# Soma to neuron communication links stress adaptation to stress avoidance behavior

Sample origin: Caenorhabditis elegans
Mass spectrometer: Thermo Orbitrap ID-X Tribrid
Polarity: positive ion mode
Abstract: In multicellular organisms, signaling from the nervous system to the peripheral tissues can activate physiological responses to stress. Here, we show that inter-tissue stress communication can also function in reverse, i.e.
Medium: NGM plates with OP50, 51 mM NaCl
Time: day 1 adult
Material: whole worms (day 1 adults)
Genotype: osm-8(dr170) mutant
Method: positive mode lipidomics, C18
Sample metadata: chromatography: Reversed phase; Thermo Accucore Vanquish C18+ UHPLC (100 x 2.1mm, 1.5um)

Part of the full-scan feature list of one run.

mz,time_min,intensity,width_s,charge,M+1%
360.274,6.27,1.1e5,184,-,-
489.231,6.27,1.1e5,17,-,-
536.306,6.27,1.0e5,141,-,-
603.878,6.27,1.0e5,9,-,-
389.228,6.27,9.9e4,38,-,-
427.194,6.27,9.9e4,20,-,-
496.312,6.27,9.7e4,100,-,-
852.575,6.30,5.3e5,9,1,61
834.564,6.30,4.4e5,9,1,57
319.336,6.30,2.8e5,9,-,-
422.275,6.30,2.6e5,151,-,-
424.254,6.30,1.9e5,129,-,-
502.301,6.30,1.0e5,138,-,-
788.522,6.35,5.3e5,11,1,49
784.513,6.35,1.9e5,11,-,-
834.528,6.37,3.0e5,6,-,-
805.579,6.37,1.0e5,29,-,-
350.217,6.40,5.4e5,164,1,17
562.358,6.40,1.2e5,291,-,-
730.502,6.40,1.0e5,6,-,-
488.394,6.43,3.9e5,21,-,-
465.318,6.43,2.8e5,24,1,30
802.596,6.43,2.5e5,18,1,57
487.334,6.43,1.4e5,6,-,-
441.297,6.43,1.2e5,24,-,-
312.326,6.45,3.5e5,6,-,-
419.315,6.45,2.8e5,43,-,-
756.517,6.45,2.0e5,11,-,-
843.594,6.45,9.7e4,11,-,-
486.452,6.48,6.7e5,8,1,35
538.387,6.48,4.7e5,8,-,-
738.507,6.48,3.4e5,14,1,45
798.504,6.48,1.9e5,20,-,-
758.475,6.48,1.5e5,6,-,-
814.559,6.50,1.9e5,9,1,55
489.398,6.50,1.7e5,37,-,-
374.290,6.50,1.1e5,166,-,-
357.191,6.50,1.1e5,208,-,-
798.564,6.53,8.0e5,18,1,49
385.331,6.53,2.1e5,9,-,-
775.531,6.53,1.2e5,37,-,-
774.564,6.53,1.2e5,21,-,-
688.491,6.55,2.2e5,8,1,33
416.301,6.55,2.0e5,74,-,-
406.207,6.55,9.9e4,41,-,-
814.538,6.58,5.9e5,9,1,54
838.558,6.58,5.8e5,11,1,52
338.342,6.58,4.0e5,9,-,-
727.510,6.58,2.2e5,9,-,-
1251.300,6.58,1.6e5,6,-,-
1262.289,6.58,1.4e5,6,-,-
432.746,6.58,1.3e5,8,-,-
335.189,6.58,1.2e5,237,-,-
809.551,6.58,9.9e4,6,-,-
383.388,6.60,5.8e5,8,1,28
837.528,6.60,2.9e5,6,2,132
864.494,6.60,2.7e5,9,1,64
824.580,6.60,2.5e5,18,1,57
849.022,6.60,2.4e5,8,-,-
930.523,6.60,1.7e5,9,-,-
927.658,6.60,1.5e5,8,-,-
960.113,6.60,1.5e5,9,2,88
564.338,6.60,1.1e5,227,-,-
913.642,6.63,2.1e5,9,1,44
694.468,6.63,1.6e5,8,-,-
277.180,6.63,1.2e5,18,-,-
628.499,6.63,1.2e5,46,-,-
800.580,6.65,6.0e5,20,1,44
810.528,6.65,3.8e5,9,1,48
854.590,6.65,2.6e5,11,1,56
776.543,6.65,2.1e5,26,1,58
794.533,6.65,1.7e5,8,-,-
327.216,6.65,1.1e5,341,-,-
875.538,6.68,2.3e5,6,2,111
810.564,6.68,2.2e5,26,1,40
502.301,6.68,1.1e5,129,-,-
767.615,6.68,1.0e5,9,-,-
446.275,6.70,2.8e5,84,-,-
772.512,6.70,2.0e5,8,-,-
376.269,6.70,1.7e5,324,-,-
676.491,6.70,1.0e5,17,-,-
406.280,6.73,2.1e5,169,-,-
506.332,6.73,2.0e5,81,-,-
566.441,6.73,1.5e5,6,-,-
786.564,6.76,5.9e5,12,1,51
820.548,6.76,4.1e5,9,1,51
358.222,6.76,2.2e5,301,-,-
336.238,6.76,1.4e5,248,-,-
829.583,6.78,6.3e5,8,-,-
822.564,6.78,6.0e5,24,1,53
842.578,6.78,2.9e5,9,1,63
827.566,6.78,1.6e5,6,-,-
828.572,6.78,1.4e5,14,-,-
726.506,6.81,3.0e5,11,-,-
425.214,6.81,1.1e5,128,-,-
955.610,6.83,1.3e5,8,3,166
1433.414,6.83,1.0e5,29,2,109
357.152,6.83,9.6e4,20,-,-
830.589,6.86,6.6e5,15,1,52
714.507,6.86,3.0e5,21,1,54
812.522,6.86,1.2e5,8,-,-
717.461,6.86,1.1e5,6,-,-
384.383,6.88,6.9e5,15,1,23
458.275,6.88,1.1e5,201,-,-
836.520,6.88,1.1e5,8,-,-
756.517,6.88,1.1e5,18,-,-
271.115,6.88,9.7e4,134,-,-
752.522,6.91,9.9e5,15,1,47
444.259,6.91,1.2e5,289,-,-
776.232,6.91,1.2e5,12,1,68
842.590,6.93,1.6e5,9,-,-
744.517,6.93,9.6e4,26,-,-
762.564,6.96,2.2e5,8,1,51
778.559,6.98,2.0e5,8,-,-
456.441,6.98,1.2e5,6,-,-
333.352,6.98,9.9e4,6,-,-
784.491,7.01,8.4e5,8,1,50
267.120,7.01,1.1e5,169,-,-
860.591,7.03,4.8e5,8,1,65
836.543,7.03,2.3e5,9,1,60
802.588,7.03,1.8e5,11,1,42
698.499,7.03,1.4e5,11,-,-
670.468,7.03,1.3e5,6,-,-
702.506,7.06,8.1e5,8,1,32
823.567,7.06,2.2e5,8,-,-
430.316,7.06,1.2e5,79,-,-
330.191,7.08,1.9e5,169,-,-
955.610,7.08,1.7e5,9,3,129
717.461,7.08,1.1e5,11,-,-
812.580,7.11,2.9e5,14,1,51
474.306,7.11,1.4e5,84,-,-
365.236,7.11,1.1e5,79,-,-
392.264,7.14,3.5e5,88,-,-
758.533,7.14,2.6e5,21,1,44
374.254,7.14,2.6e5,303,-,-
466.425,7.16,3.5e5,8,-,-
780.517,7.16,2.3e5,9,1,46
446.311,7.16,2.1e5,291,-,-
899.228,7.16,1.5e5,6,3,139
674.924,7.16,1.4e5,8,-,-
328.212,7.16,1.2e5,295,-,-
1348.338,7.16,1.2e5,9,2,140
474.342,7.19,1.1e5,268,-,-
836.578,7.21,2.5e5,12,1,59
478.389,7.21,2.2e5,113,1,36
812.520,7.21,1.7e5,14,1,49
372.238,7.21,1.6e5,82,-,-
724.514,7.21,1.6e5,8,-,-
696.483,7.21,1.2e5,6,-,-
774.528,7.21,1.1e5,21,-,-
427.378,7.21,1.1e5,6,-,-
465.289,7.21,1.0e5,82,-,-
1087.647,7.24,1.2e5,6,-,-
800.580,7.26,7.7e5,11,1,55
816.554,7.26,1.6e5,6,-,-
828.512,7.26,1.2e5,9,1,51
272.186,7.26,1.2e5,297,-,-
886.606,7.29,5.7e5,9,1,62
798.528,7.29,5.5e5,9,1,58
832.606,7.29,2.4e5,21,1,66
313.237,7.29,1.3e5,79,-,-
707.593,7.31,2.5e5,8,-,-
584.452,7.34,7.3e5,9,1,36
442.462,7.34,5.5e5,8,1,26
419.386,7.34,5.3e5,9,1,29
874.544,7.34,2.6e5,6,-,-
830.589,7.34,2.4e5,9,1,67
414.430,7.34,2.3e5,6,-,-
361.383,7.34,1.6e5,6,-,-
818.591,7.34,1.3e5,11,-,-
788.522,7.34,1.3e5,9,-,-
1102.203,7.34,1.0e5,12,2,99
407.247,7.36,1.3e5,240,-,-
377.236,7.39,1.3e5,224,-,-
269.139,7.39,1.2e5,453,-,-
728.522,7.41,9.0e5,11,-,-
364.233,7.41,5.8e5,85,-,-
399.383,7.41,3.2e5,9,-,-
905.515,7.41,2.8e5,8,1,65
883.533,7.41,2.5e5,6,-,-
344.207,7.41,2.3e5,339,-,-
690.507,7.41,1.9e5,14,1,40
410.275,7.41,1.3e5,59,-,-
623.503,7.41,1.2e5,6,-,-
928.590,7.41,1.2e5,8,-,-
774.504,7.44,2.9e5,9,1,44
916.548,7.44,2.6e5,8,1,71
430.280,7.44,1.9e5,85,-,-
888.517,7.44,1.8e5,8,1,64
332.243,7.44,1.6e5,131,-,-
397.321,7.44,1.6e5,15,-,-
474.269,7.44,1.3e5,249,-,-
929.544,7.44,1.1e5,6,-,-
409.263,7.44,1.0e5,56,-,-
377.228,7.44,1.0e5,38,-,-
496.311,7.44,9.8e4,81,-,-
760.549,7.47,3.6e5,9,1,47
366.373,7.49,3.3e5,14,1,35
306.191,7.49,3.3e5,85,1,18
816.611,7.49,1.3e5,11,-,-
